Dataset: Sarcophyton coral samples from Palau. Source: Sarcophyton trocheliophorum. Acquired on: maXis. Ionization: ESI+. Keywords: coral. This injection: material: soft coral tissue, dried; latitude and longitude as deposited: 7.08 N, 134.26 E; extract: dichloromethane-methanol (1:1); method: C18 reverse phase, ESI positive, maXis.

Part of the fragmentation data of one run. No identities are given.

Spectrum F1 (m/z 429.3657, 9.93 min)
{"mz": [149.0685,163.0870,165.0667,177.0667,191.0844,205.1012,367.1758,427.2050,427.2950,429.3677], "I": [0.10,0.17,1.00,0.20,0.14,0.19,0.20,0.20,0.13,0.13]}

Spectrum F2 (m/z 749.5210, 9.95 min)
{"mz": [184.0506,239.2185,313.2612,475.3202,493.2745,494.2773,497.3051,498.3082,499.3092,749.5209], "I": [0.06,0.01,0.02,0.01,0.07,0.02,0.17,0.05,0.01,1.00]}

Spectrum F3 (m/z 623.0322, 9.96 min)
{"mz": [331.9436,393.9654,413.9706,415.9631,455.9821,475.9888,477.9857,540.0040,558.0135,623.0324], "I": [0.10,0.17,0.11,0.10,0.16,0.16,0.35,0.82,0.28,1.00]}

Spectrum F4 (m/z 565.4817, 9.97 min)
{"mz": [95.0512,109.0697,217.1756,239.2191,257.2307,309.2294,310.2992,313.2614,314.2657,547.4664], "I": [0.09,0.08,0.07,0.09,0.08,0.20,0.11,1.00,0.20,0.06]}

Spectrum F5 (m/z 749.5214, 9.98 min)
{"mz": [184.0504,185.0535,313.2600,493.2754,494.2832,497.3071,498.3108,746.6049,747.6100,749.5215], "I": [0.42,0.05,0.03,0.07,0.03,0.22,0.04,0.04,0.03,1.00]}

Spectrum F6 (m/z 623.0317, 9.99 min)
{"mz": [331.9421,393.9584,413.9694,455.9824,475.9871,477.9835,540.0031,541.0057,558.0159,623.0311], "I": [0.10,0.17,0.10,0.17,0.20,0.35,0.93,0.11,0.32,1.00]}

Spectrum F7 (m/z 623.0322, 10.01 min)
{"mz": [262.2369,393.9626,413.9695,415.9639,455.9820,475.9915,477.9853,540.0034,558.0161,623.0309], "I": [0.10,0.13,0.10,0.09,0.13,0.16,0.36,0.80,0.25,1.00]}

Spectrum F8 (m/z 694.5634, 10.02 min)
{"mz": [255.1943,283.1909,289.2031,301.2046,315.2177,316.2249,333.2296,337.1663,612.5002,691.5121], "I": [0.22,0.73,0.57,0.21,1.00,0.25,0.32,0.46,0.43,0.32]}

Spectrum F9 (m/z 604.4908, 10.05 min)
{"mz": [121.0705,234.1645,345.2275,393.2850,601.4795,601.5515,602.4525,602.4864,602.5627,604.4892], "I": [0.12,0.24,0.20,0.19,0.53,0.34,0.24,0.23,0.20,1.00]}

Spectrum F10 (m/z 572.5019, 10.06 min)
{"mz": [145.0728,147.0883,257.2101,274.2353,280.2487,313.1655,315.1793,554.4921,569.4238,570.4628], "I": [0.26,0.30,0.52,0.37,1.00,0.24,0.36,0.29,0.26,0.28]}

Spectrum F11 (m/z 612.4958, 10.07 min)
{"mz": [282.2650,297.1874,355.2164,357.1888,359.2165,609.4417,609.6704,610.4387,610.5596,612.4975], "I": [0.03,0.03,0.04,0.03,0.03,0.06,0.07,0.05,0.02,1.00]}

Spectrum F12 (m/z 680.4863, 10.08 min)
{"mz": [119.0562,313.2656,377.2957,546.4512,612.4958,613.4944,614.4996,623.4600,677.5288,678.5106], "I": [0.10,0.08,0.08,0.11,1.00,0.55,0.09,0.10,0.08,0.19]}

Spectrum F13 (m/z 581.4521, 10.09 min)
{"mz": [93.0345,133.0731,147.0897,323.1873,325.2012,326.2067,327.2154,578.4479,579.4396,581.4515], "I": [0.05,0.04,0.06,0.07,0.65,0.20,0.18,0.07,0.27,1.00]}

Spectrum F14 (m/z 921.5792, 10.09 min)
{"mz": [565.2434,593.2382,625.2662,626.2673,627.2693,642.2675,643.2714,644.2800,903.5675,921.5786], "I": [0.10,0.10,1.00,0.39,0.09,0.14,0.49,0.26,0.15,0.37]}

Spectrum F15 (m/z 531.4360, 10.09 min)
{"mz": [90.9397,139.0480,279.1812,389.3036,407.2971,427.3114,513.3651,528.4075,529.4172,531.4357], "I": [0.03,0.03,0.03,0.02,0.06,0.04,0.04,0.21,0.23,1.00]}

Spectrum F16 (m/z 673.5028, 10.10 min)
{"mz": [355.2136,357.2298,358.2342,611.4635,612.4658,613.4792,614.4832,615.4836,671.4871,673.5030], "I": [0.24,0.90,0.18,0.23,0.10,1.00,0.41,0.08,0.20,0.46]}

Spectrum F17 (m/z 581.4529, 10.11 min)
{"mz": [107.0535,119.0546,133.0724,159.0911,325.2017,326.2047,327.2157,578.4464,579.4426,581.4530], "I": [0.09,0.07,0.06,0.07,0.75,0.21,0.14,0.24,0.37,1.00]}

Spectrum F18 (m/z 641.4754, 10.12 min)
{"mz": [262.2347,341.2357,357.2311,385.2269,386.2308,518.4887,638.5350,639.4611,639.4977,641.4757], "I": [0.10,0.13,0.27,0.52,0.13,0.11,0.18,0.14,0.13,1.00]}

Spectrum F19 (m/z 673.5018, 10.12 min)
{"mz": [355.2150,356.2196,357.2288,611.4639,612.4683,613.4815,614.4826,670.5356,671.4865,673.4986], "I": [0.53,0.15,1.00,0.54,0.33,1.00,0.38,0.23,0.72,0.75]}

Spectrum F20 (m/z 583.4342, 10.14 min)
{"mz": [282.2597,323.1864,325.2016,326.2055,327.2185,580.4409,580.6351,581.4534,581.6406,583.4332], "I": [0.05,0.04,0.30,0.09,0.11,0.07,0.07,0.76,0.04,1.00]}

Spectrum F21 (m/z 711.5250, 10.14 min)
{"mz": [163.0502,165.0661,191.0829,203.0856,273.1705,283.1515,301.1667,333.1944,334.2001,709.5388], "I": [0.10,0.21,0.08,0.09,0.11,0.11,0.20,1.00,0.30,0.07]}

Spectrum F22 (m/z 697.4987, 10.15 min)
{"mz": [381.2318,382.2322,441.2554,637.4820,638.4842,639.4901,694.5378,694.5949,695.5295,697.4919], "I": [0.80,0.23,0.04,0.96,0.41,0.06,0.07,0.05,0.08,1.00]}

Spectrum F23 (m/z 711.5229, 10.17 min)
{"mz": [163.0513,165.0676,177.0665,283.1549,301.1678,333.1943,334.1974,379.3118,576.4971,711.5322], "I": [0.15,0.19,0.09,0.10,0.26,1.00,0.21,0.08,0.10,0.12]}

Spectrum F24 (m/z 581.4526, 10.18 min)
{"mz": [119.0558,323.1864,324.1876,325.2025,326.2055,327.2195,578.4266,578.5017,579.4354,581.4502], "I": [0.03,0.10,0.03,0.64,0.17,0.31,0.04,0.04,0.57,1.00]}

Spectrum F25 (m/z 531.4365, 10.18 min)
{"mz": [133.0754,147.0908,250.2359,262.2397,280.2488,486.4642,528.4024,528.4291,529.4193,531.4352], "I": [0.03,0.02,0.05,0.28,0.05,0.02,0.06,0.06,0.23,1.00]}

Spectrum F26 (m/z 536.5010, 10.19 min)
{"mz": [94.0312,250.2362,256.2469,262.2369,263.2399,264.2458,280.2486,281.2517,518.4922,533.4435], "I": [0.04,0.08,0.04,1.00,0.19,0.02,0.18,0.05,0.02,0.03]}

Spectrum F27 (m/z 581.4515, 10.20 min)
{"mz": [109.0717,262.2379,323.1881,325.2015,326.2049,327.2164,328.2221,578.4291,579.4351,581.4515], "I": [0.02,0.03,0.07,0.46,0.09,0.20,0.03,0.04,0.36,1.00]}

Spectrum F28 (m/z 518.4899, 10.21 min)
{"mz": [94.0301,250.2369,251.2421,256.2466,262.2369,263.2404,280.2483,281.2526,515.4048,518.4889], "I": [0.04,0.08,0.03,0.03,1.00,0.21,0.19,0.03,0.02,0.02]}

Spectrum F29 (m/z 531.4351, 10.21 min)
{"mz": [94.0298,147.0907,250.2356,256.2481,262.2369,280.2478,500.4771,518.4801,529.4191,531.4360], "I": [0.03,0.02,0.08,0.06,1.00,0.25,0.02,0.02,0.18,0.34]}

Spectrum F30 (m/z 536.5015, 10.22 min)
{"mz": [94.0308,250.2361,251.2399,256.2470,262.2369,263.2400,264.2447,280.2487,281.2521,518.4918], "I": [0.03,0.07,0.02,0.04,1.00,0.21,0.02,0.17,0.04,0.03]}
